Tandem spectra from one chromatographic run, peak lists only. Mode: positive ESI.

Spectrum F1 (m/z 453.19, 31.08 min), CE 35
	moz 422.29 relInt 14
	moz 410.30 relInt 12
	moz 404.28 relInt 15
	moz 392.17 relInt 41
	moz 386.11 relInt 20
	moz 374.16 relInt 23
	moz 353.24 relInt 16
	moz 273.90 relInt 5
	moz 268.19 relInt 5
	moz 256.08 relInt 18
	moz 238.07 relInt 12
	moz 226.12 relInt 13
	moz 214.06 relInt 18
	moz 202.04 relInt 21
	moz 191.03 relInt 59
	moz 190.02 relInt 33
	moz 186.07 relInt 5
	moz 183.99 relInt 13
	moz 171.99 relInt 18
	moz 160.05 relInt 100
	moz 148.02 relInt 17
	moz 143.97 relInt 5

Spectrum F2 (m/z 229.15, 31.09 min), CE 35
	moz 115.87 relInt 100
	moz 85.88 relInt 7

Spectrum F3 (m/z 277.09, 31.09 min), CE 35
	moz 268.00 relInt 8
	moz 260.16 relInt 4
	moz 259.05 relInt 61
	moz 254.41 relInt 8
	moz 249.28 relInt 19
	moz 241.13 relInt 7
	moz 236.15 relInt 4
	moz 235.08 relInt 100
	moz 233.15 relInt 5
	moz 230.94 relInt 33
	moz 221.21 relInt 5
	moz 217.14 relInt 9
	moz 215.10 relInt 6
	moz 212.98 relInt 6
	moz 205.01 relInt 4
	moz 203.06 relInt 7
	moz 199.09 relInt 4
	moz 188.95 relInt 6
	moz 176.98 relInt 4
	moz 171.04 relInt 4
	moz 150.95 relInt 4
	moz 127.01 relInt 4

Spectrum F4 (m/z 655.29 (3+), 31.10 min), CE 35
	moz 860.32 relInt 11
	moz 804.69 relInt 35
	moz 721.15 relInt 39
	moz 645.80 relInt 21
	moz 638.47 relInt 12
	moz 637.46 relInt 65
	moz 636.81 relInt 13
	moz 630.17 relInt 15
	moz 620.75 relInt 12
	moz 612.76 relInt 18
	moz 581.12 relInt 11
	moz 580.47 relInt 23
	moz 574.11 relInt 19
	moz 570.14 relInt 27
	moz 565.07 relInt 14
	moz 539.73 relInt 24
	moz 530.89 relInt 19
	moz 475.26 relInt 14
	moz 440.31 relInt 23
	moz 363.36 relInt 12
	moz 354.36 relInt 16
	moz 229.10 relInt 100

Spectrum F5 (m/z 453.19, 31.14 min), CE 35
	moz 435.29 relInt 8
	moz 422.18 relInt 11
	moz 410.21 relInt 16
	moz 404.28 relInt 18
	moz 392.23 relInt 41
	moz 386.22 relInt 16
	moz 374.26 relInt 18
	moz 353.29 relInt 17
	moz 322.30 relInt 4
	moz 268.04 relInt 7
	moz 256.07 relInt 23
	moz 238.07 relInt 12
	moz 226.03 relInt 9
	moz 214.08 relInt 16
	moz 202.06 relInt 21
	moz 191.01 relInt 67
	moz 190.02 relInt 32
	moz 186.00 relInt 4
	moz 184.12 relInt 18
	moz 172.01 relInt 19
	moz 159.99 relInt 100
	moz 147.93 relInt 20

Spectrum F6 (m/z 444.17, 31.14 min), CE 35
	moz 437.20 relInt 5
	moz 435.36 relInt 19
	moz 432.54 relInt 6
	moz 426.70 relInt 39
	moz 409.08 relInt 12
	moz 380.93 relInt 98
	moz 375.29 relInt 4
	moz 373.24 relInt 5
	moz 370.64 relInt 7
	moz 363.03 relInt 33
	moz 345.04 relInt 9
	moz 327.07 relInt 5
	moz 313.91 relInt 3
	moz 312.12 relInt 5
	moz 289.67 relInt 6
	moz 276.92 relInt 100
	moz 274.17 relInt 9
	moz 260.26 relInt 8
	moz 230.92 relInt 18
	moz 229.22 relInt 7
	moz 189.18 relInt 3
	moz 161.11 relInt 9

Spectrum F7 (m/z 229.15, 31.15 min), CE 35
	moz 115.89 relInt 100
	moz 85.98 relInt 6

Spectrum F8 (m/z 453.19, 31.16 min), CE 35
	moz 423.31 relInt 22
	moz 405.23 relInt 20
	moz 393.29 relInt 40
	moz 392.22 relInt 20
	moz 387.26 relInt 19
	moz 375.27 relInt 21
	moz 354.19 relInt 16
	moz 257.18 relInt 17
	moz 256.08 relInt 18
	moz 215.02 relInt 13
	moz 214.22 relInt 14
	moz 203.12 relInt 21
	moz 202.08 relInt 18
	moz 192.01 relInt 37
	moz 191.04 relInt 75
	moz 189.98 relInt 34
	moz 184.05 relInt 13
	moz 173.04 relInt 15
	moz 172.07 relInt 17
	moz 160.99 relInt 58
	moz 159.97 relInt 100
	moz 147.96 relInt 27

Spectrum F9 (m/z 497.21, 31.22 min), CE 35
	moz 479.33 relInt 12
	moz 454.24 relInt 11
	moz 448.17 relInt 8
	moz 436.18 relInt 21
	moz 435.23 relInt 100
	moz 418.15 relInt 11
	moz 412.09 relInt 5
	moz 353.31 relInt 11
	moz 286.09 relInt 7
	moz 268.15 relInt 8
	moz 256.16 relInt 16
	moz 238.13 relInt 12
	moz 226.07 relInt 7
	moz 214.04 relInt 12
	moz 202.03 relInt 13
	moz 191.02 relInt 52
	moz 190.11 relInt 24
	moz 185.92 relInt 5
	moz 184.09 relInt 10
	moz 171.96 relInt 13
	moz 159.94 relInt 72
	moz 148.02 relInt 9

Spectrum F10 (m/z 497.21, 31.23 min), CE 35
	moz 455.20 relInt 9
	moz 437.30 relInt 22
	moz 436.21 relInt 100
	moz 435.26 relInt 59
	moz 419.21 relInt 16
	moz 418.24 relInt 13
	moz 354.26 relInt 14
	moz 353.27 relInt 13
	moz 257.06 relInt 10
	moz 256.08 relInt 14
	moz 238.06 relInt 9
	moz 215.00 relInt 9
	moz 214.00 relInt 15
	moz 202.10 relInt 12
	moz 192.08 relInt 21
	moz 191.00 relInt 57
	moz 190.00 relInt 24
	moz 184.07 relInt 10
	moz 172.05 relInt 11
	moz 161.05 relInt 29
	moz 159.93 relInt 69
	moz 148.05 relInt 12

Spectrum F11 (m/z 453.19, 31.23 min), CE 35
	moz 422.26 relInt 12
	moz 410.25 relInt 13
	moz 404.26 relInt 19
	moz 392.25 relInt 43
	moz 386.16 relInt 17
	moz 374.17 relInt 12
	moz 353.20 relInt 15
	moz 286.15 relInt 4
	moz 268.17 relInt 7
	moz 256.04 relInt 16
	moz 250.21 relInt 4
	moz 238.15 relInt 14
	moz 226.05 relInt 10
	moz 214.18 relInt 12
	moz 202.00 relInt 22
	moz 191.11 relInt 51
	moz 190.01 relInt 28
	moz 184.11 relInt 11
	moz 172.08 relInt 17
	moz 159.97 relInt 100
	moz 147.98 relInt 15
	moz 143.97 relInt 7

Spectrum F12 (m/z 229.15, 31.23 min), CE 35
	moz 115.88 relInt 100
	moz 85.97 relInt 6

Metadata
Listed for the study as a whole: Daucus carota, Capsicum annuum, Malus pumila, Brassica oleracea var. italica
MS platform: LTQ-FT (Thermo Fisher Scientific)
Sample: tissue: peeled fruit; organism: Citrus unshiu; isolate: KDRI2022_SE62_KP010
Study: LC-MS analysis of 15 vegetables and fruits
